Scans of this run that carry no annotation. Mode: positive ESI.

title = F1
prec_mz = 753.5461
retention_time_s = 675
|m/z|INTENSITY|
|-----|-----|
|184.0755|1|
|687.5069|1|
|753.5447|100|

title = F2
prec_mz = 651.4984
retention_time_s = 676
|m/z|INTENSITY|
|-----|-----|
|264.2712|1|
|648.4508|1|
|649.4802|1|
|651.4982|100|

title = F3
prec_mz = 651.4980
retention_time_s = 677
|m/z|INTENSITY|
|-----|-----|
|651.4977|100|

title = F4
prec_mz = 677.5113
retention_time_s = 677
|m/z|INTENSITY|
|-----|-----|
|184.0748|10|
|185.0777|1|
|675.5579|1|
|677.5132|100|

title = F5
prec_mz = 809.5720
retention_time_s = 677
|m/z|INTENSITY|
|-----|-----|
|120.9630|3|
|164.0071|10|
|184.0735|15|
|185.0850|2|
|487.2283|3|
|623.5058|7|
|624.5027|3|
|649.5176|7|
|671.5029|23|
|672.5033|6|
|769.4783|11|
|770.4873|4|
|806.5590|2|
|809.5721|100|

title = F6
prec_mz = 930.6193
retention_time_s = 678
|m/z|INTENSITY|
|-----|-----|
|87.0439|2|
|99.0798|1|
|200.1199|2|
|417.2463|2|
|475.2867|2|
|533.3274|2|
|591.3730|1|
|649.4188|2|
|707.4624|3|
|823.5445|2|
|881.5945|2|
|928.1377|2|
|928.6475|1|
|930.6224|100|

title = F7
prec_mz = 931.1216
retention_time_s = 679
|m/z|INTENSITY|
|-----|-----|
|157.1237|1|
|229.1426|1|
|417.2502|2|
|475.2895|3|
|533.3393|2|
|591.3812|1|
|592.3755|1|
|649.4150|1|
|707.4746|1|
|765.5085|2|
|823.5338|1|
|907.6062|2|
|928.6524|2|
|931.1224|100|

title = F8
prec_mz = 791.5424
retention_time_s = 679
|m/z|INTENSITY|
|-----|-----|
|184.0726|11|
|339.2924|6|
|354.2791|5|
|385.2750|4|
|649.5215|100|
|650.5250|36|
|651.5273|13|

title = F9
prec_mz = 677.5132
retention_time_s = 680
|m/z|INTENSITY|
|-----|-----|
|184.0731|1|
|677.5135|100|

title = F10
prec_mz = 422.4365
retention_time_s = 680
|m/z|INTENSITY|
|-----|-----|
|115.9647|4|
|170.1536|16|
|422.4360|100|

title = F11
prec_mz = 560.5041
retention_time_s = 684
|m/z|INTENSITY|
|-----|-----|
|559.3817|13|
|559.5188|6|
|560.5031|100|

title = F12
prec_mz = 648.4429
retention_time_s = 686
|m/z|INTENSITY|
|-----|-----|
|351.2255|1|
|438.7981|1|
|447.2941|3|
|645.5108|2|
|645.5516|2|
|646.4675|2|
|646.5316|2|
|648.4430|100|

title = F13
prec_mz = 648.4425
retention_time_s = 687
|m/z|INTENSITY|
|-----|-----|
|135.1147|1|
|264.2672|2|
|331.2167|1|
|505.3363|1|
|539.8511|1|
|632.0928|2|
|632.4205|4|
|645.4888|2|
|646.4485|2|
|646.5378|2|
|648.4427|100|

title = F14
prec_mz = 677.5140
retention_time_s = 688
|m/z|INTENSITY|
|-----|-----|
|184.0741|1|
|677.5139|100|

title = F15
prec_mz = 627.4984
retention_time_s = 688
|m/z|INTENSITY|
|-----|-----|
|624.0357|1|
|624.3839|1|
|625.2991|1|
|627.4982|100|

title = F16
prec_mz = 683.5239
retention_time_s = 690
|m/z|INTENSITY|
|-----|-----|
|185.0758|1|
|613.4899|3|
|679.5225|1|
|680.5338|10|
|681.4352|1|
|681.4772|1|
|681.5332|4|
|683.5244|100|

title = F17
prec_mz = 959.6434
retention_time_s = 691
|m/z|INTENSITY|
|-----|-----|
|186.1229|1|
|417.2520|2|
|475.2956|1|
|533.3267|3|
|591.3793|1|
|649.4072|1|
|649.4440|2|
|650.4047|2|
|707.4594|2|
|823.5619|2|
|957.1548|1|
|957.6676|2|
|959.6407|100|

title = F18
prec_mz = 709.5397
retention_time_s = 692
|m/z|INTENSITY|
|-----|-----|
|333.2792|2|
|709.5392|100|

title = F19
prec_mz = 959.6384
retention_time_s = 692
|m/z|INTENSITY|
|-----|-----|
|417.2359|3|
|707.4525|3|
|957.6581|3|
|959.6417|100|

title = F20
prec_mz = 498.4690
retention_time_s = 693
|m/z|INTENSITY|
|-----|-----|
|228.2329|28|
|268.3009|100|
|269.3056|21|
|286.3086|5|
|308.3347|5|
|324.3299|5|
|332.3346|6|
|350.3453|33|
|351.3487|7|
|478.4985|14|
|479.4985|4|
|495.5687|8|
|496.5107|5|
|498.4706|46|

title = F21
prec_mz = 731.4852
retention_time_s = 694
|m/z|INTENSITY|
|-----|-----|
|184.0749|7|
|313.2751|5|
|663.5002|100|
|664.5002|46|
|665.5013|11|
|728.4902|8|
|728.9708|6|
|729.5554|10|

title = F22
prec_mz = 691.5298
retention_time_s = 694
|m/z|INTENSITY|
|-----|-----|
|184.0720|8|
|689.5172|16|
|691.5294|100|

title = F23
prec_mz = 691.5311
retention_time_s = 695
|m/z|INTENSITY|
|-----|-----|
|184.0732|14|
|185.0789|1|
|689.5141|16|
|691.5280|100|

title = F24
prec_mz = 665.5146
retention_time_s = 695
|m/z|INTENSITY|
|-----|-----|
|184.0771|5|
|340.2910|3|
|663.5010|19|
|665.5132|100|

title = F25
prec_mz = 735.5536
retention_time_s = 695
|m/z|INTENSITY|
|-----|-----|
|161.1299|5|
|171.1206|9|
|184.0739|14|
|277.2178|7|
|331.2603|7|
|333.2794|74|
|334.2813|13|
|385.2812|5|
|407.3118|19|
|664.5104|12|
|735.5543|100|

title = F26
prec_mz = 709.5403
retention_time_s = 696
|m/z|INTENSITY|
|-----|-----|
|325.2681|1|
|709.5394|100|

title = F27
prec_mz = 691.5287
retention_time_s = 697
|m/z|INTENSITY|
|-----|-----|
|184.0731|6|
|260.2370|1|
|349.2715|1|
|351.2298|1|
|621.4837|2|
|622.4905|1|
|689.5139|9|
|691.5299|100|

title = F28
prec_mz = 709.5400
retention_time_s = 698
|m/z|INTENSITY|
|-----|-----|
|709.5396|100|

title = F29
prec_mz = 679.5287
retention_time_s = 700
|m/z|INTENSITY|
|-----|-----|
|184.0740|7|
|676.5647|10|
|677.4106|6|
|677.5029|2|
|677.5708|8|
|679.5293|100|

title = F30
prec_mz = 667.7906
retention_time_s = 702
|m/z|INTENSITY|
|-----|-----|
|380.2504|1|
|409.2617|2|
|438.2937|1|
|438.7842|1|
|447.2895|1|
|601.4854|6|
|651.4406|2|
|651.7692|3|
|652.0937|1|
|652.4410|1|
|665.5236|2|
|667.7881|100|

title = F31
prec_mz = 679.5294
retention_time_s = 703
|m/z|INTENSITY|
|-----|-----|
|184.0744|2|
|676.7895|1|
|677.4128|1|
|679.5294|100|

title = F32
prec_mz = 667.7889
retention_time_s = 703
|m/z|INTENSITY|
|-----|-----|
|311.3019|1|
|389.2533|1|
|447.2924|2|
|467.3144|2|
|563.3788|1|
|601.4838|3|
|602.4865|2|
|621.4196|1|
|651.4354|1|
|651.7507|1|
|652.4462|1|
|665.5114|2|
|667.7890|100|

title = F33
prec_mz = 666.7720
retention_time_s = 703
|m/z|INTENSITY|
|-----|-----|
|233.1717|3|
|311.2999|2|
|409.2658|4|
|417.2483|3|
|447.2936|5|
|467.3118|3|
|525.8558|3|
|591.3699|2|
|601.4809|10|
|602.4809|5|
|651.4380|4|
|651.7776|5|
|664.5552|2|
|666.7709|100|

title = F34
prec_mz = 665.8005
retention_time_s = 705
|m/z|INTENSITY|
|-----|-----|
|380.2456|34|
|458.3070|36|
|467.8164|40|
|495.2678|100|
|496.2629|66|
|551.3370|77|
|552.3245|41|
|601.4878|47|
|607.3920|47|
|608.4143|38|
|621.4174|45|
|651.4534|44|
|651.7700|39|
|663.4446|63|

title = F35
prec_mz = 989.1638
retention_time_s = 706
|m/z|INTENSITY|
|-----|-----|
|87.0446|5|
|591.3782|5|
|989.1618|100|

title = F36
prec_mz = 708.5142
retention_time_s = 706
|m/z|INTENSITY|
|-----|-----|
|495.2668|54|
|496.2696|24|
|551.3303|87|
|552.3364|39|
|607.3928|100|
|608.3973|50|
|609.4013|8|
|639.4990|16|
|663.4542|97|
|664.4583|51|
|665.4634|12|
|705.5411|72|
|706.5510|38|
|708.5116|39|

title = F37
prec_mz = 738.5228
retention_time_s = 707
|m/z|INTENSITY|
|-----|-----|
|76.0765|100|
|184.0712|20|
|495.2696|19|
|496.2744|9|
|551.3289|14|
|552.3344|5|
|607.3939|30|
|608.3900|10|
|663.4547|23|
|664.4525|8|
|667.5174|6|
|679.5286|11|
|735.4576|25|
|736.4594|12|

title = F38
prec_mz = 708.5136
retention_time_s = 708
|m/z|INTENSITY|
|-----|-----|
|439.2032|9|
|495.2679|67|
|496.2713|22|
|551.3307|97|
|552.3315|35|
|607.3920|98|
|608.3953|42|
|609.4004|10|
|663.4550|100|
|664.4583|46|
|665.4612|9|
|705.5453|28|
|706.5492|14|
|708.5128|31|

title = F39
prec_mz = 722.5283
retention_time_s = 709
|m/z|INTENSITY|
|-----|-----|
|495.2673|8|
|551.3303|13|
|552.3348|5|
|607.3918|15|
|608.3954|6|
|663.4554|12|
|664.4583|6|
|685.4376|100|
|686.4405|27|

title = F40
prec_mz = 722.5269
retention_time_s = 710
|m/z|INTENSITY|
|-----|-----|
|495.2667|12|
|551.3304|12|
|607.3925|11|
|608.3937|5|
|663.4562|10|
|685.4371|100|
|686.4404|31|

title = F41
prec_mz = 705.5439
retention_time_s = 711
|m/z|INTENSITY|
|-----|-----|
|495.2683|1|
|551.3299|1|
|552.3337|1|
|607.3892|2|
|608.3981|1|
|663.4583|1|
|705.5448|100|

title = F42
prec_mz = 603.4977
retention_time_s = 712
|m/z|INTENSITY|
|-----|-----|
|601.4641|1|
|603.4983|100|

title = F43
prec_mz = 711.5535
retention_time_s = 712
|m/z|INTENSITY|
|-----|-----|
|439.2048|2|
|495.2699|5|
|496.2721|1|
|551.3295|5|
|552.3345|2|
|607.3908|5|
|608.3985|2|
|643.4863|1|
|663.4525|5|
|664.4575|3|
|707.5533|3|
|708.5500|9|
|709.5570|2|
|711.5553|100|

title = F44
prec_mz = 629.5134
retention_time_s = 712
|m/z|INTENSITY|
|-----|-----|
|563.4651|22|
|564.4680|8|
|627.5054|2|
|629.5130|100|

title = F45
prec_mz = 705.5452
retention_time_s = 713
|m/z|INTENSITY|
|-----|-----|
|495.2671|1|
|551.3293|1|
|607.3892|1|
|638.5439|3|
|639.4932|1|
|639.5520|1|
|663.4520|1|
|705.5444|100|

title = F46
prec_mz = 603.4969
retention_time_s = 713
|m/z|INTENSITY|
|-----|-----|
|603.4985|100|

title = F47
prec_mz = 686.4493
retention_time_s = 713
|m/z|INTENSITY|
|-----|-----|
|184.0706|9|
|481.3011|3|
|533.3284|3|
|670.7736|5|
|671.1126|4|
|671.4525|3|
|683.4138|4|
|684.3915|3|
|684.4477|3|
|686.4529|100|

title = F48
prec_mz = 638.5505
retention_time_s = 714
|m/z|INTENSITY|
|-----|-----|
|635.5024|5|
|636.5160|5|
|638.5515|100|

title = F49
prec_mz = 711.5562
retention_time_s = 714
|m/z|INTENSITY|
|-----|-----|
|711.4385|3|
|711.5563|100|

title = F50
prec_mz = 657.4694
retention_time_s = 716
|m/z|INTENSITY|
|-----|-----|
|90.9744|5|
|589.4803|100|
|590.4818|40|
|591.4825|7|
|655.5296|42|

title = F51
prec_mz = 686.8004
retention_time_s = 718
|m/z|INTENSITY|
|-----|-----|
|184.0730|6|
|409.2671|3|
|525.3541|2|
|615.4952|27|
|616.4970|22|
|617.4976|7|
|670.7816|3|
|671.1249|3|
|671.4472|3|
|683.3947|2|
|684.4348|2|
|684.5247|2|
|686.7993|100|

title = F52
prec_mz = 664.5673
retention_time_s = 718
|m/z|INTENSITY|
|-----|-----|
|184.0717|15|
|333.2740|19|
|661.5407|18|
|662.5464|17|
|664.5639|100|

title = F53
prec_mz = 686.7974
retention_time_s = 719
|m/z|INTENSITY|
|-----|-----|
|184.0736|5|
|351.2289|2|
|380.2382|2|
|423.2624|2|
|447.2981|2|
|475.2900|2|
|615.4995|17|
|616.5012|13|
|617.5029|3|
|621.4208|2|
|670.7784|3|
|683.4275|2|
|683.5323|2|
|686.8000|100|

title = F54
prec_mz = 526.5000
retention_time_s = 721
|m/z|INTENSITY|
|-----|-----|
|91.0533|5|
|105.0694|5|
|119.0862|5|
|121.1003|5|
|147.1166|4|
|189.1638|5|
|308.3333|11|
|320.3311|6|
|324.3232|5|
|336.3239|6|
|388.3958|5|
|523.6011|93|
|524.6086|18|
|526.4990|100|

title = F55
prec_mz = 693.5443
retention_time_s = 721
|m/z|INTENSITY|
|-----|-----|
|691.4667|2|
|691.5223|2|
|693.5436|100|

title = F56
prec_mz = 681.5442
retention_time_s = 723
|m/z|INTENSITY|
|-----|-----|
|184.0730|4|
|389.2449|1|
|409.2682|1|
|409.7713|1|
|438.2843|2|
|447.2836|1|
|467.3019|1|
|467.8109|1|
|615.4957|2|
|616.5029|1|
|678.4001|1|
|679.4679|1|
|679.5396|1|
|681.5437|100|

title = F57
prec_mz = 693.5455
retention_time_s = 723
|m/z|INTENSITY|
|-----|-----|
|184.0773|1|
|623.4982|3|
|690.5812|2|
|691.4611|2|
|691.5211|2|
|691.5990|1|
|693.5436|100|

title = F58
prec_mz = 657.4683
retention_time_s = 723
|m/z|INTENSITY|
|-----|-----|
|589.4826|30|
|590.4814|11|
|655.5284|100|

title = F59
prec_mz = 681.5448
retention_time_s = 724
|m/z|INTENSITY|
|-----|-----|
|184.0730|1|
|615.4985|2|
|616.5057|1|
|681.5445|100|

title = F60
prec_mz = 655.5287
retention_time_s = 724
|m/z|INTENSITY|
|-----|-----|
|387.2908|1|
|589.4816|6|
|590.4892|3|
|655.5294|100|

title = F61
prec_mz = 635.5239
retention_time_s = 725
|m/z|INTENSITY|
|-----|-----|
|151.1113|8|
|236.2348|4|
|275.2039|4|
|305.2499|8|
|313.2690|4|
|379.2890|6|
|633.4304|5|
|635.5239|100|

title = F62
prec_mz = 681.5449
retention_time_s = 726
|m/z|INTENSITY|
|-----|-----|
|184.0731|1|
|615.5012|1|
|681.5450|100|

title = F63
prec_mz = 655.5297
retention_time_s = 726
|m/z|INTENSITY|
|-----|-----|
|588.5366|1|
|589.4842|2|
|652.5710|1|
|653.5664|1|
|655.5287|100|

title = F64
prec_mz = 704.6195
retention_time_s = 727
|m/z|INTENSITY|
|-----|-----|
|641.5064|67|
|690.4655|67|
|690.7986|100|
|691.1560|69|

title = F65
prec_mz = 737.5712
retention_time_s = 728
|m/z|INTENSITY|
|-----|-----|
|184.0733|11|
|667.5398|4|
|735.4481|19|
|737.5709|100|

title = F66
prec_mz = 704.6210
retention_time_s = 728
|m/z|INTENSITY|
|-----|-----|
|641.5212|71|
|690.1306|69|
|690.4617|100|
|690.7929|71|

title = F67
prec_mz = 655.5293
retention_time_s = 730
|m/z|INTENSITY|
|-----|-----|
|652.5650|100|
|653.5684|54|
|655.5286|28|

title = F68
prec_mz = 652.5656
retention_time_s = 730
|m/z|INTENSITY|
|-----|-----|
|264.2683|1|
|649.5424|2|
|652.5663|100|

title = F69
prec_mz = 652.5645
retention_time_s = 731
|m/z|INTENSITY|
|-----|-----|
|274.2534|1|
|649.4405|1|
|649.5177|2|
|652.5645|100|

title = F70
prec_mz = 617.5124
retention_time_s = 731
|m/z|INTENSITY|
|-----|-----|
|236.2369|3|
|237.2453|2|
|262.2498|2|
|264.2665|2|
|390.3251|2|
|393.9738|1|
|413.9780|2|
|455.9878|1|
|540.0134|4|
|547.4674|1|
|558.0243|3|
|615.5869|3|
|617.5128|100|

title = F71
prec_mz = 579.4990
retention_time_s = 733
|m/z|INTENSITY|
|-----|-----|
|284.2902|2|
|579.4958|100|

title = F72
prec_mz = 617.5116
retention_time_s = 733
|m/z|INTENSITY|
|-----|-----|
|475.9921|3|
|477.9814|4|
|540.0080|14|
|558.0157|3|
|615.4961|4|
|615.5654|5|
|617.5137|100|

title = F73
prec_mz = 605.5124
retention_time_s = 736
|m/z|INTENSITY|
|-----|-----|
|260.2343|1|
|603.4374|1|
|603.4933|1|
|605.5125|100|

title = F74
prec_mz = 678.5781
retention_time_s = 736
|m/z|INTENSITY|
|-----|-----|
|184.0735|53|
|675.5374|29|
|676.5386|19|
|678.5847|100|

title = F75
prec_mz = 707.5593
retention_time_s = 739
|m/z|INTENSITY|
|-----|-----|
|641.5174|1|
|690.8039|1|
|705.4673|8|
|705.7990|9|
|707.5606|100|

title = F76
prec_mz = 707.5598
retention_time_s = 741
|m/z|INTENSITY|
|-----|-----|
|704.5950|1|
|705.4628|2|
|705.5341|1|
|705.6025|1|
|705.8003|4|
|707.5592|100|

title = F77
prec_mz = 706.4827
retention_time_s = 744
|m/z|INTENSITY|
|-----|-----|
|389.2448|1|
|704.5993|3|
|706.4853|100|

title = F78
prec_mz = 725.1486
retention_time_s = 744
|m/z|INTENSITY|
|-----|-----|
|685.4280|10|
|706.1563|12|
|706.4936|10|
|709.8106|7|
|722.5102|5|
|725.1492|100|

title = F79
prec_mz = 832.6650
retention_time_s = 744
|m/z|INTENSITY|
|-----|-----|
|184.0733|5|
|832.6667|100|

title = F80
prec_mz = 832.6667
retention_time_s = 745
|m/z|INTENSITY|
|-----|-----|
|184.0735|4|
|694.5539|1|
|832.6658|100|

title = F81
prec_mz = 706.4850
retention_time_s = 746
|m/z|INTENSITY|
|-----|-----|
|496.3425|2|
|525.3494|2|
|706.4853|100|

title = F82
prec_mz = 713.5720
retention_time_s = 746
|m/z|INTENSITY|
|-----|-----|
|711.4279|26|
|711.5584|2|
|713.5696|100|

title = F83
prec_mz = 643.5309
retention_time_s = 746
|m/z|INTENSITY|
|-----|-----|
|617.9031|4|
|640.4120|12|
|640.5792|7|
|640.9080|9|
|641.5768|3|
|641.9189|4|
|643.5270|100|

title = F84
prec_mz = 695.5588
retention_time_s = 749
|m/z|INTENSITY|
|-----|-----|
|629.5132|9|
|630.5179|3|
|695.5599|100|

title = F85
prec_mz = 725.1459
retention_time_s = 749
|m/z|INTENSITY|
|-----|-----|
|481.3030|4|
|660.5864|5|
|685.4377|6|
|706.1487|5|
|706.4932|7|
|709.4673|6|
|709.8149|11|
|725.1468|100|

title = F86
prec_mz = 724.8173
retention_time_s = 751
|m/z|INTENSITY|
|-----|-----|
|452.2856|8|
|655.5288|5|
|655.5737|5|
|685.4398|11|
|709.8210|7|
|721.4725|8|
|724.8135|100|

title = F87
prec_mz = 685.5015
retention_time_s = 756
|m/z|INTENSITY|
|-----|-----|
|617.5114|100|
|618.5159|47|
|619.5192|6|
|683.3972|5|
|683.4410|5|
|683.5624|55|

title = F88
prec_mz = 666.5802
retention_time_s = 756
|m/z|INTENSITY|
|-----|-----|
|333.2805|5|
|663.5515|6|
|664.5515|4|
|666.5833|100|

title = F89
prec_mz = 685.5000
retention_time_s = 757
|m/z|INTENSITY|
|-----|-----|
|617.5125|100|
|618.5148|50|
|619.5174|7|
|683.4390|4|
|683.5622|58|

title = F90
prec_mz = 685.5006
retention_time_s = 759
|m/z|INTENSITY|
|-----|-----|
|90.9758|4|
|617.5105|100|
|618.5185|51|
|619.5201|9|
|631.4882|4|
|683.3759|4|
|683.4307|7|
|683.5577|81|

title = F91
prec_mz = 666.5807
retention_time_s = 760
|m/z|INTENSITY|
|-----|-----|
|663.5564|2|
|664.4738|1|
|664.5501|1|
|666.5802|100|

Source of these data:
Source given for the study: food metagenome
MS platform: maXis
Study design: A large collection of diverse food and beverage samples analysed by untargeted LC-MS/MS under the Global FoodOmics protocol. The data are used to build a food chemical inventory and molecular family trees (Qemistree). There is no experimental intervention.
Method: dilution 1x
Material: silversides 12
Dataset: GFOP - subsets - Qemistree
Repository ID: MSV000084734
